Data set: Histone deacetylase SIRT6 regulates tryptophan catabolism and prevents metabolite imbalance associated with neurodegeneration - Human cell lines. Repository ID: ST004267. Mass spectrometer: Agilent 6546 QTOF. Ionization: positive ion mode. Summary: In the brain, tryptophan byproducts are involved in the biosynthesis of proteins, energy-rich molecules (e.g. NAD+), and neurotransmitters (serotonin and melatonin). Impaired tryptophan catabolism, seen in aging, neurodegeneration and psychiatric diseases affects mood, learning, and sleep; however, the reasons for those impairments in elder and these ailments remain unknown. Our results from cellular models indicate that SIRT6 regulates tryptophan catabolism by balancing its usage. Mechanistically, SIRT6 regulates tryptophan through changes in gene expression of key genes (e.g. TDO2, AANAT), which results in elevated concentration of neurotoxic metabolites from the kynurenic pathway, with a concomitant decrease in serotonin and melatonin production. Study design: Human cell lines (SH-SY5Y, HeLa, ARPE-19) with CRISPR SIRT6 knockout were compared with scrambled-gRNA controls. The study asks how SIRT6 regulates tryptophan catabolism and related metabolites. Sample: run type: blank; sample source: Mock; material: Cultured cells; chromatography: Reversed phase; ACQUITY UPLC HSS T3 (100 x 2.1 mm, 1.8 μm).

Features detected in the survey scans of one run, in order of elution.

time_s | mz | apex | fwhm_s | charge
659 | 926.076 | 2.5e4 | 94 | -
659 | 183.138 | 9.0e3 | 25 | -
659 | 938.994 | 9.0e3 | 84 | -
659 | 120.065 | 8.1e3 | 142 | -
661 | 302.305 | 3.9e4 | 6 | -
661 | 885.408 | 2.5e4 | 113 | -
661 | 917.067 | 1.6e4 | 107 | -
661 | 709.327 | 1.4e4 | 108 | -
661 | 53.018 | 1.2e4 | 133 | -
661 | 938.461 | 1.1e4 | 154 | -
662 | 346.331 | 2.8e4 | 5 | -
662 | 705.002 | 9.9e3 | 73 | -
663 | 151.111 | 3.4e4 | 8 | -
663 | 261.109 | 1.3e4 | 5 | -
663 | 109.065 | 1.3e4 | 6 | -
664 | 764.013 | 2.2e4 | 134 | -
664 | 288.253 | 1.0e4 | 13 | -
666 | 258.279 | 4.1e4 | 5 | -
666 | 200.237 | 1.7e4 | 8 | -
666 | 759.353 | 1.6e4 | 114 | -
666 | 795.022 | 1.3e4 | 95 | -
667 | 926.411 | 2.2e4 | 114 | -
667 | 694.558 | 1.1e4 | 85 | -
668 | 793.419 | 7.7e3 | 24 | -
669 | 230.211 | 5.0e4 | 5 | 1
669 | 167.143 | 3.2e4 | 10 | -
669 | 202.180 | 2.9e4 | 5 | -
669 | 884.739 | 2.7e4 | 96 | 1
669 | 926.745 | 1.5e4 | 94 | -
669 | 794.687 | 1.2e4 | 93 | -
669 | 938.965 | 1.0e4 | 152 | -
669 | 223.109 | 9.9e3 | 8 | -
671 | 795.356 | 1.0e4 | 85 | -
671 | 939.496 | 9.3e3 | 155 | -
672 | 167.106 | 9.0e3 | 16 | -
673 | 87.044 | 5.2e4 | 5 | -
673 | 925.741 | 2.1e4 | 122 | -
674 | 930.983 | 2.6e4 | 180 | -
674 | 758.013 | 1.8e4 | 143 | -
674 | 886.076 | 1.0e4 | 104 | -
